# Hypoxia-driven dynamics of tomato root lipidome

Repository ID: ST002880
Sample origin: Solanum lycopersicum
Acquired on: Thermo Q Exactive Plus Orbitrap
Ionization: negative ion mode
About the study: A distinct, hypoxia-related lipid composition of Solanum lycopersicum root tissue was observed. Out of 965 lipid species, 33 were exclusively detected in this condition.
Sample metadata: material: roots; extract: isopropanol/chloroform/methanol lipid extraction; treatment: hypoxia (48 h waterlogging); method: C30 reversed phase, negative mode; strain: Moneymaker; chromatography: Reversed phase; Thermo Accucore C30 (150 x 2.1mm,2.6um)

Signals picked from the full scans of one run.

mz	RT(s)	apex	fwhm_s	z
915.7297	1631	4.2e5	7	1
929.7453	1635	1.6e5	7	-
239.0595	1636	4.0e5	6	-
313.0787	1636	3.1e5	6	-
218.8774	1636	3.1e5	10	-
163.8393	1636	2.3e5	10	-
165.0399	1636	2.2e5	6	-
223.0279	1636	1.6e5	6	-
264.9345	1636	1.2e5	6	-
359.0841	1636	7.3e4	8	-
240.0586	1636	6.0e4	7	-
113.0239	1638	1.6e5	26	-
112.9458	1639	2.0e5	29	-
112.9728	1639	5.0e4	16	-
941.7452	1641	5.0e5	6	1
112.9803	1643	1.9e5	29	-
271.0161	1644	5.3e5	18	-
407.1688	1644	1.5e5	18	-
723.6665	1644	8.3e4	7	-
136.8904	1646	1.1e5	164	-
210.9159	1646	7.5e4	73	-
321.8698	1646	6.0e4	86	-
250.9758	1646	4.9e4	18	-
112.9805	1648	2.2e5	28	-
112.9977	1649	7.5e4	31	-
929.7456	1651	2.6e5	6	1
264.9345	1651	1.6e5	8	-
248.8494	1651	1.5e5	68	-
246.8524	1651	1.3e5	42	-
129.9745	1651	8.5e4	18	-
250.8471	1651	8.3e4	57	-
239.0595	1652	4.3e5	6	-
313.0787	1652	3.0e5	6	1
165.0399	1652	2.1e5	6	-
223.0280	1652	1.7e5	8	-
285.0654	1652	6.6e4	18	-
359.0842	1652	6.5e4	6	-
174.8282	1652	5.7e4	32	-
240.0588	1652	4.9e4	24	-
955.7609	1661	5.2e5	7	1
313.0788	1661	2.4e5	7	-
223.0280	1661	1.2e5	13	-
248.9468	1661	5.6e4	16	-
384.9354	1662	1.3e5	18	-
112.9975	1662	7.4e4	16	-
134.8934	1667	4.0e5	172	-
157.8999	1669	8.9e4	44	-
943.7608	1670	4.9e5	7	1
957.7765	1674	4.6e5	7	1
212.8452	1674	6.6e4	31	-
969.7768	1678	5.5e5	6	1
112.9809	1687	1.9e5	33	-
983.7923	1687	1.7e5	15	1
112.9718	1687	5.0e4	13	-
319.8728	1688	1.5e5	128	-
112.9976	1688	7.7e4	18	-
112.9801	1696	2.2e5	49	-
112.9459	1700	2.1e5	13	-
113.0240	1700	1.4e5	15	-
248.9708	1700	6.2e4	13	-
112.9802	1703	2.3e5	41	-
997.8078	1703	1.4e5	7	1
226.9628	1703	5.5e4	148	-
113.0230	1704	2.8e5	41	-
294.9504	1704	2.0e5	96	-
985.8078	1706	2.5e5	5	1
146.9225	1706	1.1e5	18	-
161.8886	1706	5.7e4	112	-
287.0023	1706	5.1e4	86	-
112.9977	1709	7.5e4	21	-
249.0877	1709	5.9e4	39	-
867.7809	1711	1.4e5	5	-
215.1284	1714	6.4e4	122	-
127.0364	1717	9.2e4	67	-
286.0271	1717	9.1e4	96	-
164.8881	1719	8.8e4	94	-
223.0456	1719	7.8e4	783	-
767.7289	1721	3.3e5	8	1
173.1175	1721	9.3e4	683	-
112.9909	1721	4.9e4	44	-
254.8754	1721	4.9e4	131	-
355.0738	1722	7.9e4	93	-
146.9223	1724	7.3e4	11	-
112.9450	1726	2.1e5	26	-
113.0242	1726	1.3e5	19	-
149.9358	1729	2.0e5	49	-
260.8778	1730	5.1e4	109	-
112.9806	1732	2.2e5	47	-
384.9354	1734	5.1e5	97	1
288.8650	1734	4.2e5	353	-
781.7448	1734	3.4e5	6	-
280.8984	1734	2.9e5	86	-
180.8587	1734	2.7e5	165	-
407.1689	1734	2.6e5	97	-
196.8783	1734	1.4e5	110	-
293.0493	1734	1.3e5	91	-
320.0600	1734	1.1e5	91	-
194.8776	1734	1.1e5	29	-
179.8595	1734	1.1e5	133	-
211.8457	1734	1.0e5	130	-
193.8788	1734	9.5e4	119	-
190.8795	1734	9.3e4	71	-
195.8789	1734	7.7e4	16	-
234.9236	1734	7.7e4	99	-
198.8804	1734	7.2e4	24	-
192.8779	1734	6.5e4	39	-
146.8974	1734	5.9e4	32	-
342.0532	1734	5.4e4	93	-
357.0114	1734	5.2e4	34	-
181.8564	1734	5.1e4	113	-
663.6662	1734	5.1e4	49	-
181.9886	1734	4.9e4	88	-
289.8664	1735	2.3e5	151	-
144.0267	1735	1.8e5	76	-
228.9055	1735	1.7e5	106	-
314.0972	1735	1.3e5	102	-
256.8750	1735	9.6e4	101	-
481.1620	1735	8.1e4	154	-
194.8531	1735	5.5e4	178	-
257.8765	1735	5.3e4	58	-
677.6816	1735	5.0e4	36	-
198.9660	1735	4.9e4	73	-
258.8757	1737	1.2e5	133	-
252.8771	1737	8.3e4	101	-
248.8311	1737	6.1e4	39	-
162.8874	1737	5.0e4	70	-
248.9467	1739	9.8e4	97	-
174.8283	1739	5.5e4	18	-
249.0890	1740	6.0e4	21	-
112.9977	1742	9.3e4	28	-
255.8762	1745	9.0e4	123	-
285.0317	1745	8.1e4	76	-
520.9101	1747	5.2e4	101	-
112.9803	1748	2.1e5	21	-
170.9433	1748	2.0e5	169	-
257.8190	1748	1.6e5	89	-
255.8222	1748	1.5e5	91	-
259.8159	1748	7.8e4	79	-
103.9751	1748	5.8e4	29	-
249.0851	1748	5.4e4	16	-
146.9648	1750	2.0e5	144	-
129.9745	1750	9.4e4	70	-
172.9404	1750	8.5e4	44	-
316.9474	1750	8.2e4	75	-
146.9223	1752	5.9e4	23	-
286.8654	1753	2.2e5	146	-
155.0340	1753	6.3e4	37	-
287.8662	1755	3.8e5	152	-
284.8672	1755	3.3e5	404	-
479.1613	1755	8.0e4	75	-
292.8680	1756	2.5e5	319	-
809.7762	1756	2.3e5	6	1
427.2852	1756	6.6e4	50	-
179.8561	1756	5.2e4	135	-
112.9803	1760	2.3e5	39	-
113.0230	1763	2.7e5	16	-
221.0816	1765	5.8e4	104	-
248.9738	1769	6.5e4	18	-
211.8502	1771	2.7e5	149	-
180.8551	1771	6.5e4	89	-
112.9976	1773	7.3e4	8	-
178.8582	1774	1.9e5	120	-
176.8582	1774	1.5e5	162	-
182.8607	1774	1.1e5	139	-
837.8072	1776	4.9e5	6	1
212.8452	1776	1.2e5	71	-
182.8560	1778	1.0e5	99	-
509.4939	1778	8.3e4	107	1
214.8511	1779	3.5e5	143	-
214.8460	1779	2.7e5	141	-
193.8542	1779	5.6e4	165	-
180.0658	1779	5.4e4	337	-
113.0227	1782	2.6e5	13	-
216.8480	1782	1.3e5	118	-
537.5254	1782	5.3e4	99	-
206.8502	1784	5.5e5	162	-
208.8482	1784	4.1e5	170	-
177.8592	1784	1.9e5	146	-
213.8466	1786	1.1e5	135	-
112.9977	1786	8.3e4	18	-
327.2543	1786	6.3e4	232	-
417.2298	1786	5.1e4	177	-
190.8551	1787	6.2e4	60	-
113.0236	1789	2.4e5	6	-
112.9462	1791	1.7e5	19	-
467.4471	1797	9.4e4	139	-
112.9977	1797	8.8e4	8	-
397.3689	1797	5.8e4	190	-
113.0236	1800	2.4e5	16	-
137.0232	1800	2.3e5	820	-
112.9803	1800	2.0e5	34	-
112.9809	1800	1.9e5	24	-
233.1655	1800	9.7e4	87	-
439.4158	1800	8.7e4	123	-
174.8601	1803	1.8e5	144	-
295.1817	1803	9.6e4	160	-
519.1724	1803	6.0e4	138	-
183.1019	1803	5.0e4	76	-
212.8451	1805	1.1e5	76	-
372.2270	1805	6.3e4	191	-
